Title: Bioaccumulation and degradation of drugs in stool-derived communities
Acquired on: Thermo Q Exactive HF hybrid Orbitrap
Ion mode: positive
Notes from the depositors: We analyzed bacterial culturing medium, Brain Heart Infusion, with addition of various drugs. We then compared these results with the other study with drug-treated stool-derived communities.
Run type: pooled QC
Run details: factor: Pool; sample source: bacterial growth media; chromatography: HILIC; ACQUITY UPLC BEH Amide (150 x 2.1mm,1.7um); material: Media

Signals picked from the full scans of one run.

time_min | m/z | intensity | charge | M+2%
2.82 | 678.3206 | 2.0e6 | 1 | -
2.82 | 275.1254 | 1.6e6 | - | -
2.82 | 436.2401 | 1.5e6 | - | -
2.82 | 149.0577 | 1.3e6 | - | -
2.82 | 162.0760 | 1.2e6 | - | -
2.82 | 393.2244 | 9.9e5 | - | -
2.82 | 395.2292 | 9.9e5 | - | -
2.82 | 189.0871 | 8.8e5 | - | -
2.82 | 417.1989 | 8.5e5 | - | -
2.82 | 509.2727 | 8.0e5 | - | -
2.82 | 377.2034 | 7.8e5 | - | -
2.82 | 483.2567 | 7.4e5 | - | -
2.82 | 239.1505 | 7.0e5 | - | -
2.82 | 70.0293 | 6.8e5 | - | -
2.82 | 599.8570 | 6.7e5 | - | -
2.82 | 85.0289 | 6.7e5 | - | -
2.82 | 647.3615 | 6.2e5 | - | -
2.82 | 448.1831 | 6.1e5 | - | -
2.82 | 460.3132 | 6.0e5 | - | -
2.82 | 442.3024 | 5.6e5 | - | -
2.82 | 243.1704 | 5.4e5 | - | -
2.82 | 504.2303 | 5.3e5 | - | -
2.82 | 352.1980 | 5.1e5 | - | -
2.82 | 367.1721 | 3.9e5 | - | -
2.83 | 188.1758 | 4.3e6 | - | -
2.83 | 359.2403 | 4.1e6 | - | -
2.83 | 389.2508 | 3.0e6 | 1 | -
2.83 | 620.2773 | 1.7e6 | - | -
2.83 | 343.1728 | 1.5e6 | - | -
2.83 | 373.2559 | 1.5e6 | - | -
2.83 | 402.2714 | 1.2e6 | - | -
2.83 | 419.1775 | 1.0e6 | - | -
2.83 | 218.1864 | 9.4e5 | - | -
2.83 | 299.1005 | 6.8e5 | - | -
2.83 | 241.6579 | 6.5e5 | - | -
2.83 | 391.1824 | 6.3e5 | - | -
2.83 | 171.0765 | 5.8e5 | - | -
2.83 | 186.1239 | 5.3e5 | - | -
2.83 | 159.0765 | 4.6e6 | 1 | -
2.83 | 203.1392 | 4.1e6 | - | -
2.83 | 301.1507 | 3.7e6 | - | -
2.83 | 238.1550 | 3.1e6 | 1 | -
2.83 | 204.0980 | 2.9e6 | - | -
2.83 | 282.1184 | 2.7e6 | 1 | -
2.83 | 566.2935 | 2.2e6 | 1 | -
2.83 | 283.6504 | 2.0e6 | 2 | -
2.83 | 364.1536 | 1.9e6 | - | -
2.83 | 379.2091 | 1.7e6 | - | -
2.83 | 198.0527 | 1.6e6 | - | -
2.83 | 408.2342 | 1.4e6 | - | -
2.83 | 359.1923 | 1.3e6 | - | -
2.83 | 289.1508 | 1.1e6 | - | -
2.83 | 354.2139 | 9.1e5 | - | -
2.83 | 371.2405 | 8.7e5 | - | -
2.83 | 178.0904 | 7.7e5 | - | -
2.83 | 228.1707 | 6.7e5 | - | -
2.83 | 458.2976 | 6.2e5 | - | -
2.83 | 388.2193 | 6.2e5 | - | -
2.83 | 545.2571 | 5.8e5 | - | -
2.83 | 264.1082 | 5.4e5 | - | -
2.83 | 272.1242 | 4.9e5 | - | -
2.83 | 282.1811 | 4.9e5 | - | -
2.83 | 264.1690 | 4.8e5 | - | -
2.83 | 404.2319 | 4.5e5 | - | -
2.83 | 113.0712 | 3.9e5 | - | -
2.84 | 131.1293 | 2.2e6 | - | -
2.84 | 212.1394 | 2.2e6 | - | -
2.84 | 458.2245 | 2.1e6 | 1 | -
2.84 | 447.2273 | 1.6e6 | - | -
2.84 | 415.1939 | 1.4e6 | - | -
2.84 | 254.1500 | 9.3e5 | - | -
2.84 | 365.2184 | 8.4e5 | - | -
2.84 | 649.8634 | 7.1e5 | - | -
2.84 | 374.2035 | 6.5e5 | - | -
2.84 | 99.3035 | 5.1e5 | - | -
2.84 | 189.1235 | 4.5e5 | - | -
2.85 | 331.2341 | 5.2e6 | 1 | -
2.85 | 552.2304 | 5.0e6 | 1 | -
2.85 | 326.1824 | 4.2e6 | 1 | -
2.85 | 170.0925 | 3.4e6 | - | -
2.85 | 723.3646 | 3.3e6 | 3 | -
2.85 | 274.2125 | 2.9e6 | - | -
2.85 | 341.2184 | 2.8e6 | 1 | -
2.85 | 454.3028 | 2.7e6 | 1 | -
2.85 | 713.4195 | 2.1e6 | 1 | -
2.85 | 227.6549 | 2.0e6 | - | -
2.85 | 315.1663 | 1.8e6 | - | -
2.85 | 213.1710 | 1.7e6 | - | -
2.85 | 211.1078 | 1.5e6 | - | -
2.85 | 511.2509 | 1.5e6 | 1 | -
2.85 | 343.2341 | 1.4e6 | - | -
2.85 | 278.1349 | 1.2e6 | - | -
2.85 | 533.2669 | 8.9e5 | 2 | -
2.85 | 164.1289 | 8.0e5 | - | -
2.85 | 157.1336 | 7.4e5 | - | -
2.85 | 427.2303 | 6.5e5 | - | -
2.85 | 488.3077 | 6.2e5 | - | -
2.85 | 137.6100 | 5.6e5 | - | -
2.85 | 474.2920 | 4.1e5 | - | -
2.85 | 172.1206 | 3.8e5 | - | -
2.85 | 334.1610 | 4.0e6 | 1 | -
2.85 | 290.1347 | 3.8e6 | 1 | -
2.85 | 644.3074 | 3.7e6 | 1 | -
2.85 | 252.1079 | 3.5e6 | 1 | -
2.85 | 387.1873 | 1.7e6 | - | -
2.85 | 502.2987 | 1.3e6 | - | -
2.85 | 319.1501 | 1.3e6 | - | -
2.85 | 519.2933 | 1.2e6 | 1 | -
2.85 | 428.2140 | 1.0e6 | - | -
2.85 | 351.2028 | 9.4e5 | - | -
2.85 | 679.6843 | 9.3e5 | 3 | -
2.85 | 131.3327 | 6.6e5 | - | -
2.85 | 385.2196 | 6.5e5 | - | -
2.85 | 251.6530 | 4.9e5 | - | -
2.85 | 131.3358 | 4.8e5 | - | -
2.85 | 434.2244 | 4.8e5 | - | -
2.85 | 355.7138 | 3.9e5 | - | -
2.86 | 417.2458 | 4.9e6 | 1 | -
2.86 | 90.0553 | 4.2e6 | - | -
2.86 | 442.7479 | 2.5e6 | 2 | -
2.86 | 234.0973 | 2.0e6 | - | -
2.86 | 463.2036 | 1.9e6 | 1 | 54
2.86 | 348.0705 | 1.6e6 | - | -
2.86 | 450.2572 | 1.2e6 | - | -
2.86 | 287.1172 | 9.1e5 | - | -
2.86 | 288.2280 | 8.8e5 | - | -
2.86 | 507.2697 | 7.0e5 | - | -
2.86 | 372.1880 | 6.5e5 | - | -
2.86 | 409.2442 | 6.1e5 | - | -
2.86 | 268.1656 | 5.0e5 | - | -
2.86 | 432.2819 | 4.8e5 | - | -
2.86 | 423.2226 | 4.3e5 | - | -
2.86 | 405.7816 | 4.1e5 | - | -
2.87 | 86.0968 | 5.3e6 | - | -
2.87 | 361.2447 | 4.9e6 | 1 | -
2.87 | 416.2140 | 3.0e6 | 1 | -
2.87 | 428.2620 | 2.8e6 | 1 | -
2.87 | 600.2989 | 2.6e6 | 1 | -
2.87 | 443.2182 | 1.9e6 | 2 | -
2.87 | 559.2724 | 1.2e6 | - | -
2.87 | 398.2036 | 1.1e6 | - | -
2.87 | 365.1056 | 1.0e6 | - | -
2.87 | 198.0874 | 9.9e5 | - | -
2.87 | 409.2203 | 9.5e5 | - | -
2.87 | 403.1824 | 9.1e5 | - | -
2.87 | 358.1721 | 8.6e5 | - | -
2.87 | 214.6345 | 8.3e5 | - | -
2.87 | 381.2134 | 7.7e5 | - | -
2.87 | 174.1601 | 7.5e5 | - | -
2.87 | 352.7267 | 7.4e5 | - | -
2.87 | 318.1298 | 7.2e5 | - | -
2.87 | 596.3768 | 6.8e5 | - | -
2.87 | 485.2347 | 6.5e5 | - | -
2.87 | 369.7293 | 5.3e5 | - | -
2.87 | 757.3742 | 5.2e5 | - | -
2.87 | 303.1743 | 4.9e5 | - | -
2.87 | 373.1834 | 4.7e5 | - | -
2.87 | 452.2499 | 4.3e5 | - | -
2.87 | 217.1185 | 4.1e5 | - | -
2.87 | 241.1295 | 3.9e5 | - | -
2.87 | 223.0747 | 3.8e5 | - | -
2.87 | 278.1534 | 5.3e6 | 1 | -
2.87 | 405.1982 | 4.1e6 | 1 | -
2.87 | 443.7428 | 3.9e6 | 2 | -
2.87 | 414.2713 | 3.6e6 | 1 | -
2.87 | 373.2447 | 3.3e6 | - | -
2.87 | 661.3311 | 3.3e6 | 3 | -
2.87 | 375.2354 | 3.2e6 | 1 | -
2.87 | 294.1674 | 2.1e6 | - | -
2.87 | 418.2661 | 1.9e6 | - | -
2.87 | 187.1260 | 1.9e6 | - | -
2.87 | 400.2554 | 1.8e6 | - | -
2.87 | 617.6508 | 1.5e6 | 3 | -
2.87 | 724.3157 | 1.5e6 | 1 | -
2.87 | 435.2085 | 1.3e6 | - | -
2.87 | 444.2814 | 1.1e6 | - | -
2.87 | 384.1877 | 1.1e6 | - | -
2.87 | 267.1011 | 9.5e5 | - | -
2.87 | 455.2253 | 7.9e5 | 1 | -
2.87 | 300.1666 | 7.9e5 | - | -
2.87 | 626.3873 | 7.6e5 | - | -
2.87 | 313.6974 | 7.4e5 | - | -
2.87 | 325.1131 | 7.3e5 | - | -
2.87 | 515.3183 | 6.3e5 | - | -
2.87 | 421.1927 | 6.0e5 | - | -
2.87 | 250.1657 | 5.4e5 | - | -
2.87 | 422.7356 | 5.3e5 | - | -
2.87 | 488.2835 | 4.8e5 | - | -
2.87 | 318.2027 | 4.2e5 | - | -
2.87 | 297.1922 | 4.0e5 | - | -
2.88 | 369.2498 | 3.9e6 | 1 | -
2.88 | 185.1285 | 3.5e6 | - | -
2.88 | 357.2497 | 3.5e6 | 1 | -
2.88 | 179.1285 | 3.4e6 | 2 | -
2.88 | 375.2236 | 3.0e6 | 1 | -
2.88 | 360.6874 | 2.4e6 | 2 | -
2.88 | 402.2462 | 2.1e6 | 1 | -
2.88 | 416.2619 | 1.4e6 | - | -
2.88 | 111.5591 | 1.2e6 | - | -
2.88 | 425.7246 | 1.0e6 | 2 | -
2.88 | 147.5873 | 8.8e5 | - | -
2.88 | 111.5616 | 8.6e5 | - | -
2.88 | 589.2831 | 7.6e5 | - | -
2.88 | 349.1906 | 6.8e5 | - | -
2.88 | 460.2756 | 6.6e5 | - | -
2.88 | 521.2766 | 6.5e5 | - | -
2.88 | 325.0432 | 6.4e5 | - | -
2.88 | 499.2994 | 5.5e5 | - | -
2.88 | 68.5461 | 5.4e5 | - | -
2.88 | 278.6764 | 4.9e5 | - | -
2.88 | 68.5472 | 3.7e5 | - | -
2.89 | 331.1614 | 5.3e6 | 1 | -
2.89 | 679.3528 | 4.0e6 | 1 | -
2.89 | 549.3037 | 3.3e6 | 1 | -
2.89 | 422.2503 | 2.1e6 | 1 | -
2.89 | 345.1770 | 1.9e6 | - | -
2.89 | 388.2557 | 1.4e6 | - | -
2.89 | 546.2402 | 9.9e5 | 1 | -
2.89 | 386.2039 | 7.2e5 | - | -
2.89 | 489.2307 | 7.2e5 | - | -
2.89 | 764.3646 | 6.4e5 | - | -
2.89 | 61.5447 | 6.0e5 | - | -
2.89 | 318.6768 | 4.9e5 | - | -
2.89 | 224.1396 | 4.4e5 | - | -
2.89 | 486.2919 | 4.3e5 | - | -
2.89 | 247.1783 | 4.3e5 | - | -
2.89 | 61.5456 | 4.3e5 | - | -
2.89 | 612.3716 | 4.2e5 | - | -
2.89 | 229.1548 | 3.9e5 | - | -
2.89 | 338.1824 | 3.9e6 | 1 | -
2.89 | 205.0820 | 3.8e6 | 1 | -
2.89 | 331.2090 | 3.7e6 | - | -
2.89 | 189.1347 | 3.0e6 | - | -
2.89 | 382.6861 | 2.6e6 | 2 | -
2.89 | 180.0867 | 2.1e6 | - | -
2.89 | 348.1404 | 2.0e6 | - | -
2.89 | 275.1551 | 1.4e6 | 2 | -
2.89 | 312.1668 | 1.3e6 | - | -
2.89 | 472.2901 | 1.2e6 | - | -
2.89 | 462.2197 | 9.6e5 | - | -
2.89 | 188.1394 | 9.5e5 | - | -
2.89 | 412.2186 | 9.1e5 | - | -
2.89 | 225.1235 | 8.7e5 | - | -
2.89 | 413.7628 | 8.2e5 | - | -
2.89 | 504.2489 | 6.8e5 | - | -
2.89 | 476.1613 | 6.6e5 | - | -
2.89 | 489.2767 | 6.5e5 | - | -
2.89 | 522.2664 | 6.0e5 | - | -
2.89 | 257.1609 | 5.3e5 | - | -
2.89 | 474.2677 | 5.2e5 | - | -
2.89 | 275.1353 | 5.2e5 | - | -
2.89 | 295.0960 | 5.1e5 | - | -
2.89 | 547.2912 | 5.0e5 | - | -
2.89 | 608.2962 | 4.9e5 | - | -
2.89 | 346.2087 | 3.9e5 | - | -
2.90 | 116.0345 | 4.7e6 | - | -
2.90 | 328.1062 | 3.3e6 | - | -
2.90 | 163.0714 | 2.9e6 | - | -
2.90 | 74.0241 | 2.2e6 | - | -
2.90 | 201.0870 | 1.6e6 | - | -
2.90 | 631.2762 | 1.6e6 | 1 | -
2.90 | 490.2150 | 1.2e6 | 1 | -
2.90 | 485.7724 | 7.9e5 | 2 | -
2.90 | 802.4456 | 7.6e5 | 1 | -
2.90 | 406.1822 | 7.1e5 | - | -
2.90 | 187.0714 | 7.1e5 | - | -
2.90 | 545.2559 | 7.0e5 | - | -
2.90 | 523.2250 | 5.7e5 | - | -
2.90 | 401.1785 | 5.5e5 | - | -
2.90 | 323.1449 | 4.7e5 | - | -
2.90 | 383.1663 | 4.6e5 | - | -
2.90 | 339.1404 | 4.4e5 | - | -
2.90 | 240.0978 | 4.4e5 | - | -
2.90 | 263.6348 | 4.3e5 | - | -
2.91 | 310.1762 | 4.0e6 | 1 | -
2.91 | 259.1400 | 3.3e6 | 1 | -
2.91 | 178.0710 | 3.1e6 | - | -
2.91 | 373.1719 | 3.0e6 | - | -
2.91 | 204.0980 | 2.5e6 | - | -
2.91 | 405.7114 | 1.3e6 | 2 | -
2.91 | 208.0817 | 8.1e5 | - | -
2.91 | 222.0973 | 6.8e5 | - | -
2.91 | 368.6975 | 6.1e5 | - | -
2.91 | 388.1825 | 4.8e5 | - | -
2.91 | 125.0711 | 4.6e5 | - | -
2.91 | 886.4156 | 4.5e5 | - | -
2.91 | 132.0656 | 4.5e5 | - | -
2.91 | 470.2490 | 4.0e5 | - | -
2.91 | 581.8149 | 4.0e5 | - | -
2.91 | 350.1561 | 4.0e5 | - | -
2.91 | 233.6425 | 3.8e5 | - | -
2.91 | 235.0926 | 4.5e6 | 1 | -
2.91 | 157.1085 | 4.4e6 | 2 | -
2.91 | 305.1456 | 3.6e6 | 1 | -
2.91 | 324.0593 | 3.4e6 | - | -
2.91 | 282.1184 | 3.2e6 | - | -
2.91 | 133.5843 | 2.0e6 | - | -
2.91 | 403.2302 | 1.8e6 | 1 | -
2.91 | 374.2397 | 1.8e6 | - | -
2.91 | 250.0923 | 1.8e6 | - | -
2.91 | 220.0816 | 1.7e6 | - | -
2.91 | 192.0867 | 1.5e6 | - | -
2.91 | 274.1036 | 1.4e6 | - | -
2.91 | 561.2515 | 1.4e6 | 1 | -
2.91 | 259.0926 | 1.3e6 | - | -
2.91 | 408.2093 | 1.2e6 | - | -
2.91 | 112.0508 | 1.0e6 | - | -
2.91 | 411.1613 | 8.2e5 | - | -
2.91 | 323.6652 | 8.1e5 | 2 | -
2.91 | 306.1296 | 8.0e5 | - | -
2.91 | 590.2988 | 7.5e5 | 2 | -
2.91 | 378.1510 | 7.1e5 | - | -
2.91 | 555.2049 | 6.8e5 | - | -
2.91 | 546.2882 | 6.8e5 | - | -
2.91 | 347.1562 | 6.6e5 | - | -
2.91 | 283.1528 | 6.5e5 | - | -
2.91 | 389.2158 | 6.4e5 | - | -
2.91 | 264.1191 | 6.3e5 | - | -
2.91 | 279.1189 | 6.1e5 | - | -
2.91 | 191.0663 | 5.3e5 | - | -
2.91 | 633.3451 | 5.3e5 | - | -
2.91 | 197.0923 | 5.0e5 | - | -
2.91 | 317.1457 | 4.9e5 | - | -
2.91 | 544.7729 | 4.9e5 | - | -
2.91 | 729.0298 | 4.7e5 | 3 | -
2.91 | 279.1979 | 4.6e5 | - | -
2.91 | 336.6914 | 4.4e5 | - | -
2.91 | 700.3258 | 4.4e5 | - | -
2.91 | 401.7265 | 4.2e5 | - | -
2.91 | 342.1774 | 4.2e5 | - | -
2.91 | 597.3067 | 4.2e5 | 2 | -
2.92 | 268.1029 | 5.4e6 | 1 | -
2.92 | 253.1296 | 4.0e6 | 1 | -
2.92 | 295.1137 | 3.6e6 | - | -
2.92 | 143.1054 | 3.5e6 | - | -
2.92 | 303.2028 | 3.3e6 | 1 | -
2.92 | 136.5896 | 2.5e6 | - | -
2.92 | 262.1035 | 2.4e6 | - | -
2.92 | 161.1285 | 2.0e6 | - | -
2.92 | 646.3235 | 1.7e6 | 3 | -
2.92 | 231.0977 | 1.5e6 | - | -
2.92 | 309.1294 | 1.1e6 | - | -
2.92 | 238.0923 | 1.0e6 | - | -
2.92 | 556.2981 | 1.0e6 | - | -
2.92 | 313.1746 | 1.0e6 | - | -
2.92 | 249.1451 | 9.7e5 | - | -
2.92 | 253.0854 | 9.6e5 | - | -
2.92 | 381.7110 | 9.3e5 | 2 | -
2.92 | 292.1029 | 7.9e5 | - | -
2.92 | 277.6562 | 6.3e5 | - | -
2.92 | 172.1080 | 5.1e5 | - | -
2.92 | 666.6633 | 5.1e5 | 3 | -
2.92 | 265.1948 | 4.8e5 | - | -
2.92 | 395.2042 | 4.7e5 | - | -
2.92 | 353.1559 | 4.7e5 | - | -
2.92 | 390.9207 | 4.5e5 | - | -
2.92 | 762.4145 | 3.8e5 | - | -
2.93 | 276.1191 | 4.8e6 | 1 | -
2.93 | 285.2034 | 2.3e6 | - | -
2.93 | 361.2083 | 8.3e5 | - | -
2.93 | 435.1726 | 7.7e5 | - | -
2.93 | 389.1667 | 5.5e5 | - | -
2.93 | 435.2408 | 4.9e5 | - | -
2.93 | 380.2028 | 4.7e5 | - | -
2.93 | 272.1718 | 4.5e6 | 1 | -
2.93 | 234.1085 | 3.8e6 | 1 | -
2.93 | 446.2608 | 3.4e6 | - | -
2.93 | 157.0744 | 3.3e6 | - | -
2.93 | 476.1990 | 3.2e6 | 1 | -
2.93 | 364.0654 | 3.2e6 | 1 | -
2.93 | 589.3093 | 1.2e6 | 2 | -
2.93 | 361.2197 | 1.1e6 | - | -
2.93 | 95.0607 | 1.1e6 | - | -
2.93 | 251.1918 | 1.0e6 | - | -
2.93 | 404.2503 | 1.0e6 | - | -
2.93 | 436.2404 | 9.1e5 | - | -
2.93 | 440.2383 | 8.0e5 | - | -
2.93 | 152.0567 | 7.3e5 | - | -
2.93 | 111.0555 | 4.2e5 | - | -
2.94 | 86.0968 | 4.5e6 | - | -
2.94 | 257.1973 | 2.0e6 | - | -
2.94 | 675.3307 | 1.6e6 | - | -
2.94 | 260.1719 | 1.4e6 | - | -
2.94 | 261.1194 | 1.2e6 | - | -
2.94 | 695.6731 | 1.1e6 | 3 | -
2.94 | 414.2462 | 1.1e6 | - | -
2.94 | 93.0451 | 9.5e5 | - | -
2.94 | 83.0608 | 9.2e5 | - | -
2.94 | 193.0819 | 9.0e5 | - | -
2.94 | 221.0769 | 8.7e5 | - | -
2.94 | 432.2444 | 8.3e5 | - | -
2.94 | 408.2345 | 7.6e5 | - | -
2.94 | 290.2075 | 7.5e5 | - | -
2.94 | 315.7130 | 6.8e5 | - | -
2.94 | 734.8713 | 6.4e5 | 2 | -
2.94 | 265.2388 | 5.8e5 | - | -
2.94 | 445.2771 | 5.4e5 | - | -
2.94 | 421.1868 | 5.1e5 | - | -
2.94 | 207.6267 | 3.8e5 | - | -
2.95 | 129.1022 | 4.7e6 | - | -
